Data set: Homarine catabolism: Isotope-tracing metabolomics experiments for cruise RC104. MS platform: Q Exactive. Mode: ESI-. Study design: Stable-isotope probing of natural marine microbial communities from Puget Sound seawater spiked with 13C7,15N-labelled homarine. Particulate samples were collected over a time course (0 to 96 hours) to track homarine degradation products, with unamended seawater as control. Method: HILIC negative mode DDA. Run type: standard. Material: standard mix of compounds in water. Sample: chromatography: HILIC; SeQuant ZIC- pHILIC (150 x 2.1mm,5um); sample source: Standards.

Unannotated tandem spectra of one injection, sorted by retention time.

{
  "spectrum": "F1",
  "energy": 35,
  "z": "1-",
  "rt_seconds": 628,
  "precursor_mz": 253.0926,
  "mzs": [59.013, 71.013, 72.992, 73.028, 74.993, 83.013, 85.028, 87.007, 89.023, 91.039, 95.013, 99.008, 101.023, 113.023, 119.034, 143.034, 159.029, 161.045, 179.055, 205.035, 220.962, 248.930, 253.093],
  "intensities": [754, 1000, 43, 358, 54, 124, 420, 38, 464, 201, 63, 119, 980, 451, 157, 61, 91, 625, 53, 31, 45, 36, 890]
}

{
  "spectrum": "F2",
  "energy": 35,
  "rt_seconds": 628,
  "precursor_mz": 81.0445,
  "mzs": [54.026, 64.018, 65.013, 76.915, 81.045],
  "intensities": [8, 46, 182, 8, 1000]
}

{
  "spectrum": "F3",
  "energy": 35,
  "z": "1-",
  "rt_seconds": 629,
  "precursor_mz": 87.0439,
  "mzs": [53.019, 54.136, 54.393, 55.506, 55.680, 56.490, 66.829, 74.512, 75.073, 87.044],
  "intensities": [42, 45, 39, 44, 40, 41, 42, 43, 44, 1000]
}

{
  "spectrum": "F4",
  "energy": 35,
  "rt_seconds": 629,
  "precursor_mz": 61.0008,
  "mzs": [60.992],
  "intensities": [1000]
}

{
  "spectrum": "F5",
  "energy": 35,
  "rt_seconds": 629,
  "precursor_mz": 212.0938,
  "mzs": [63.961, 64.969, 92.049, 93.033, 134.027, 136.043, 141.001, 146.097, 148.112, 156.012],
  "intensities": [494, 1000, 272, 41, 36, 218, 402, 373, 615, 188]
}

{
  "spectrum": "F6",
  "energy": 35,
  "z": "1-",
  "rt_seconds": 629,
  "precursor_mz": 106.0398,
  "mzs": [59.995, 64.018, 65.013, 79.029, 106.040],
  "intensities": [22, 112, 161, 7, 1000]
}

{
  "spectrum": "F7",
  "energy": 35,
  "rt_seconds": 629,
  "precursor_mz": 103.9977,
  "mzs": [51.062, 60.008, 64.897, 66.063],
  "intensities": [164, 1000, 204, 162]
}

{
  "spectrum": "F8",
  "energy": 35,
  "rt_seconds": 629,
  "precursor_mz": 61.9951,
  "mzs": [61.987, 61.995],
  "intensities": [1000, 155]
}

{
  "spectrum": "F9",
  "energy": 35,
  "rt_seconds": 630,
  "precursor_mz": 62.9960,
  "mzs": [60.992, 62.996],
  "intensities": [6, 1000]
}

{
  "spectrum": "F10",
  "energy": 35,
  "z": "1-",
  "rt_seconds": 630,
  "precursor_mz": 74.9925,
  "mzs": [59.966, 74.993],
  "intensities": [7, 1000]
}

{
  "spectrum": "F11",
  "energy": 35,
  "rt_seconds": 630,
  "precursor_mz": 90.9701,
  "mzs": [50.002, 57.929, 59.966, 64.018, 74.990, 75.961, 90.970],
  "intensities": [94, 8, 9, 25, 95, 10, 1000]
}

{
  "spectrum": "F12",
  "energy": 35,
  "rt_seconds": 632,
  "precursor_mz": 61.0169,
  "mzs": [60.992],
  "intensities": [1000]
}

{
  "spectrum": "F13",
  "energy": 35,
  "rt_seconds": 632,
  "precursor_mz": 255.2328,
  "mzs": [74.993, 132.983, 148.961, 172.976, 188.953, 214.975, 228.933, 241.911, 241.923, 255.233],
  "intensities": [13, 7, 8, 17, 6, 8, 8, 6, 11, 1000]
}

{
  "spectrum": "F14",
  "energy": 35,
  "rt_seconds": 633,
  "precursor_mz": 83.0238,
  "mzs": [56.000, 65.013, 83.024],
  "intensities": [6, 6, 1000]
}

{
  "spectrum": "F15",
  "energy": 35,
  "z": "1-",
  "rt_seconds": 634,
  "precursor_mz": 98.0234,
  "mzs": [81.952, 89.980, 98.024],
  "intensities": [40, 32, 1000]
}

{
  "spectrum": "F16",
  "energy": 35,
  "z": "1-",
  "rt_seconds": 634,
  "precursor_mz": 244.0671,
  "mzs": [61.987, 74.993, 89.919, 92.084, 127.108, 132.983, 157.985, 208.947, 227.007, 227.023, 230.839],
  "intensities": [1000, 515, 153, 192, 187, 417, 201, 338, 190, 262, 177]
}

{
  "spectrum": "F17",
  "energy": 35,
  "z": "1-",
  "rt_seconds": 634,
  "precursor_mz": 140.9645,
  "mzs": [63.961, 74.993],
  "intensities": [49, 1000]
}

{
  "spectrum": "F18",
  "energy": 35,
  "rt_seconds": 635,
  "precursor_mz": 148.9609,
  "mzs": [60.974, 74.993, 77.005, 106.040, 148.961],
  "intensities": [20, 597, 47, 43, 1000]
}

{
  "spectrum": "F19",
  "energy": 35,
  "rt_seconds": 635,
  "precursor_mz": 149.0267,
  "mzs": [74.993, 75.993, 77.005, 90.932, 106.040],
  "intensities": [1000, 58, 82, 46, 47]
}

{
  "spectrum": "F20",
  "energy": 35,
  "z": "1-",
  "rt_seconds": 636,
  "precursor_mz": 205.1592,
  "mzs": [61.987, 74.992, 123.901, 125.899, 148.961, 164.933, 166.054, 189.128, 205.159],
  "intensities": [12, 9, 6, 9, 7, 9, 7, 6, 1000]
}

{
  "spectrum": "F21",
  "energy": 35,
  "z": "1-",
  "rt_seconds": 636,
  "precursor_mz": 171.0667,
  "mzs": [65.013, 74.993, 90.970, 91.029, 119.024, 132.056, 132.983, 133.984, 146.035, 146.072, 154.946, 154.958],
  "intensities": [33, 481, 179, 33, 30, 78, 1000, 48, 45, 30, 633, 141]
}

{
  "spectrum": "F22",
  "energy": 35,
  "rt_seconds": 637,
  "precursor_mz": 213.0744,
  "mzs": [63.961, 64.969, 65.968, 66.965, 92.049, 93.053, 136.043, 137.046, 141.001, 142.004, 146.097, 147.100, 148.112, 149.116, 156.012, 157.015, 213.078],
  "intensities": [99, 208, 15, 9, 31, 31, 24, 18, 38, 44, 11, 77, 16, 116, 16, 22, 1000]
}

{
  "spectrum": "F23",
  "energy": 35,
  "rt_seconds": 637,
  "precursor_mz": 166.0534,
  "mzs": [79.956, 80.964, 166.054],
  "intensities": [475, 43, 1000]
}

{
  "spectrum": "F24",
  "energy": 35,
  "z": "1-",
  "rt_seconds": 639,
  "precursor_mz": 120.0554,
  "mzs": [53.006, 61.987, 65.013, 65.997, 79.029, 79.956, 94.992, 105.032, 120.056],
  "intensities": [10, 36, 20, 14, 27, 18, 23, 22, 1000]
}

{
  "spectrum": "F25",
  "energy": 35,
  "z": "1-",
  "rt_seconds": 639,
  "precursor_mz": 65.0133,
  "mzs": [64.005, 64.969, 65.013],
  "intensities": [22, 10, 1000]
}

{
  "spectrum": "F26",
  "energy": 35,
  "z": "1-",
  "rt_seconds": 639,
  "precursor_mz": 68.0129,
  "mzs": [50.002, 65.997, 68.013],
  "intensities": [360, 35, 1000]
}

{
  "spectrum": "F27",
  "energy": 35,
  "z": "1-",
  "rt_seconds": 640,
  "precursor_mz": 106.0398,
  "mzs": [59.995, 64.018, 65.013, 78.986, 87.924, 102.922, 103.919, 106.040],
  "intensities": [34, 117, 151, 5, 6, 5, 18, 1000]
}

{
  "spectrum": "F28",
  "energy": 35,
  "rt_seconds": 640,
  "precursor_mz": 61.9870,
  "mzs": [61.987, 61.995],
  "intensities": [1000, 150]
}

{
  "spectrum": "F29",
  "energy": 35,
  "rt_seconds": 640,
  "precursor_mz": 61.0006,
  "mzs": [60.992],
  "intensities": [1000]
}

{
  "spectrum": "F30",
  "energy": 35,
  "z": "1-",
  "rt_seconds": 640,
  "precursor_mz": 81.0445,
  "mzs": [64.018, 65.013, 81.045],
  "intensities": [53, 173, 1000]
}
